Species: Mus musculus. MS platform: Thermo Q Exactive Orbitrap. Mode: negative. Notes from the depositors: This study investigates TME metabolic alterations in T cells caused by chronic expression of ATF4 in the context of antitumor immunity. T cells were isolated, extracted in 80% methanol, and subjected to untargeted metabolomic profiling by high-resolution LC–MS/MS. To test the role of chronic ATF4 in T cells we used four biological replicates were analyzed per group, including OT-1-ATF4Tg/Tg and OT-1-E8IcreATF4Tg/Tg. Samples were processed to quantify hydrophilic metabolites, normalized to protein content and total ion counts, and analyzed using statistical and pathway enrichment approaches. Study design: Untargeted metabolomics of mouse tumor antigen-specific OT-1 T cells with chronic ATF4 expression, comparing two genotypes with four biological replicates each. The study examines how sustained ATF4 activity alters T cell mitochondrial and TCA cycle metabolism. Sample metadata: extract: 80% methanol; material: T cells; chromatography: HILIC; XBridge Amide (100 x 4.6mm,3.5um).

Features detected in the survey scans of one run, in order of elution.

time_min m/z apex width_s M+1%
7.19 199.805 3.9e5 23 -
7.19 144.045 2.5e5 12 -
7.19 115.020 2.2e5 15 -
7.19 90.030 2.0e5 15 -
7.19 201.088 1.3e5 13 -
7.19 157.027 9.5e4 13 -
7.19 243.968 7.4e4 8 -
7.19 231.135 5.2e4 74 -
7.19 198.114 5.0e4 92 -
7.19 288.986 4.9e4 12 -
7.19 159.030 4.2e4 20 -
7.22 89.035 4.3e5 8 -
7.22 89.034 3.6e5 18 -
7.22 128.031 3.3e5 18 -
7.22 89.018 3.1e5 10 -
7.22 173.004 1.8e5 12 -
7.22 213.088 1.0e5 66 -
7.22 132.954 9.4e4 29 -
7.22 213.004 7.4e4 13 -
7.22 166.027 6.7e4 8 -
7.22 137.892 6.4e4 13 -
7.24 80.975 2.7e5 18 -
7.24 135.895 2.1e5 22 -
7.24 82.972 1.6e5 12 -
7.24 127.001 1.3e5 10 -
7.24 130.080 9.9e4 25 -
7.24 248.973 8.3e4 156 -
7.24 153.868 6.1e4 17 -
7.24 188.035 4.4e4 27 -
7.27 130.083 3.4e5 22 -
7.27 142.975 1.6e5 15 -
7.27 99.045 6.4e4 40 -
7.27 164.043 4.4e4 17 -
7.27 85.066 3.3e4 40 -
7.30 160.040 1.0e5 34 -
7.30 116.067 8.7e4 12 -
7.30 104.043 6.1e4 13 -
7.30 112.004 5.7e4 42 -
7.30 255.135 5.2e4 22 -
7.30 152.065 4.1e4 27 -
7.30 207.089 3.7e4 20 -
7.30 143.046 3.3e4 29 -
7.33 144.045 2.3e5 8 -
7.33 129.019 1.9e5 22 -
7.33 215.129 9.6e4 10 -
7.33 91.031 8.4e4 29 -
7.33 89.036 6.3e4 24 -
7.33 209.093 4.9e4 12 -
7.33 138.031 4.7e4 42 -
7.33 215.104 4.1e4 59 -
7.33 129.014 3.7e4 19 -
7.33 196.056 3.6e4 13 -
7.36 129.033 1.2e5 25 -
7.36 129.931 1.1e5 8 -
7.36 211.109 5.9e4 101 -
7.36 138.028 4.7e4 74 -
7.36 174.077 3.9e4 34 -
7.36 155.866 3.0e4 12 -
7.38 215.033 6.5e4 24 -
7.38 146.082 4.6e4 42 -
7.38 185.057 4.1e4 119 -
7.41 269.054 1.2e5 17 -
7.41 126.056 8.1e4 35 -
7.41 126.936 4.2e4 34 -
7.41 201.032 3.3e4 30 -
7.41 168.836 3.0e4 13 -
7.41 179.083 3.0e4 17 -
7.41 172.008 2.6e4 13 -
7.44 98.967 3.8e5 44 -
7.44 254.968 6.0e4 66 -
7.44 156.998 5.2e4 15 -
7.44 228.143 4.1e4 56 -
7.44 293.176 4.0e4 44 -
7.44 223.109 3.4e4 12 -
7.47 130.083 3.3e5 10 -
7.47 134.943 2.9e5 74 -
7.47 192.958 6.7e4 56 -
7.47 131.066 5.9e4 19 -
7.47 156.984 4.6e4 8 -
7.47 173.057 3.8e4 22 -
7.47 91.055 3.7e4 20 -
7.47 203.023 3.2e4 20 -
7.50 203.083 8.7e4 29 -
7.50 137.044 3.2e4 15 -
7.52 89.114 1.8e5 12 -
7.52 129.060 9.9e4 35 -
7.52 175.061 4.3e4 13 -
7.52 163.061 3.9e4 22 -
7.52 113.061 3.4e4 15 -
7.52 155.071 3.0e4 14 -
7.52 201.077 2.8e4 7 -
7.55 130.104 8.5e4 14 -
7.55 130.098 6.4e4 40 -
7.58 88.936 3.3e5 12 -
7.58 186.114 1.5e5 49 -
7.58 176.056 7.8e4 8 -
7.58 217.119 7.2e4 49 -
7.58 77.040 5.9e4 55 -
7.58 169.992 4.8e4 131 -
7.58 152.996 4.0e4 13 -
7.58 159.030 4.0e4 20 -
7.58 212.104 3.2e4 25 -
7.58 319.130 3.1e4 20 -
7.61 122.033 4.6e5 168 8
7.61 116.105 6.0e4 45 -
7.61 188.046 4.0e4 19 -
7.61 100.040 3.6e4 14 -
7.61 112.896 3.4e4 19 -
7.61 119.054 3.1e4 24 -
7.61 141.067 2.8e4 25 -
7.61 129.074 2.6e4 15 -
7.64 110.985 4.7e4 44 -
7.64 138.039 3.5e4 12 -
7.64 207.051 3.0e4 54 -
7.67 167.048 7.6e4 12 -
7.67 204.020 3.6e4 24 -
7.67 173.026 3.5e4 7 -
7.67 172.040 3.2e4 20 -
7.67 242.176 3.0e4 15 -
7.69 130.082 4.5e5 40 -
7.69 116.067 1.2e5 29 -
7.69 130.070 8.1e4 19 -
7.69 217.083 6.7e4 7 -
7.69 121.025 4.6e4 27 -
7.69 215.140 3.9e4 59 -
7.69 160.911 3.8e4 22 -
7.72 217.003 2.7e5 40 -
7.72 201.113 1.7e5 8 -
7.72 228.064 9.6e4 52 -
7.72 202.108 4.3e4 44 -
7.72 295.140 4.3e4 64 -
7.72 195.087 3.8e4 35 -
7.72 116.086 3.2e4 52 -
7.72 182.057 3.1e4 20 -
7.75 201.025 1.8e5 35 -
7.75 144.030 1.5e5 15 -
7.75 130.097 7.7e4 37 -
7.75 189.035 4.4e4 15 -
7.75 176.981 3.8e4 10 -
7.75 175.001 3.2e4 12 -
7.75 92.012 3.0e4 8 -
7.78 211.001 3.3e5 8 -
7.78 126.020 8.4e4 13 -
7.78 173.057 3.2e4 20 -
7.81 128.030 2.6e5 34 -
7.81 128.044 1.5e5 8 -
7.81 128.043 1.2e5 20 -
7.81 203.965 9.8e4 7 -
7.81 167.048 9.4e4 32 -
7.81 243.062 7.9e4 75 -
7.81 173.045 6.6e4 23 -
7.81 189.077 3.1e4 10 -
7.81 261.124 2.8e4 22 -
7.83 166.009 3.7e5 13 -
7.83 226.012 3.3e5 8 -
7.83 129.033 3.2e5 10 -
7.83 201.968 2.9e5 7 -
7.83 210.038 2.9e5 8 -
7.83 185.994 2.5e5 13 -
7.83 295.034 2.5e5 5 -
7.83 157.025 2.4e5 8 -
7.83 129.019 1.9e5 32 -
7.83 279.060 1.6e5 7 -
7.83 203.067 1.3e5 7 -
7.83 143.071 9.5e4 276 -
7.83 130.071 6.8e4 29 -
7.83 184.062 5.7e4 12 -
7.83 207.089 4.6e4 18 -
7.83 78.986 4.5e4 45 -
7.83 170.082 4.1e4 8 -
7.83 163.015 3.3e4 15 -
7.86 164.959 5.0e5 8 -
7.86 127.882 1.2e5 18 -
7.86 116.067 1.1e5 44 -
7.86 128.018 1.1e5 13 -
7.86 132.030 9.0e4 15 -
7.86 128.051 8.5e4 18 -
7.86 149.045 7.8e4 15 -
7.86 119.030 7.6e4 77 -
7.86 187.991 6.1e4 13 -
7.86 179.083 4.2e4 45 -
7.86 173.118 4.1e4 23 -
7.86 69.009 3.0e4 20 -
7.86 137.892 2.7e4 25 -
7.89 287.052 2.4e5 8 -
7.89 130.104 9.2e4 25 -
7.89 72.993 6.2e4 50 -
7.89 119.171 4.9e4 50 -
7.89 121.169 2.9e4 37 -
7.92 89.047 3.1e5 10 -
7.92 128.187 2.4e5 18 -
7.92 89.003 2.2e5 7 -
7.92 152.035 5.5e4 52 -
7.92 92.012 4.3e4 12 -
7.92 280.104 4.2e4 12 -
7.92 211.082 3.9e4 18 -
7.92 161.036 3.7e4 12 -
7.92 185.118 3.6e4 59 -
7.92 203.104 3.5e4 37 -
7.92 155.071 2.6e4 13 -
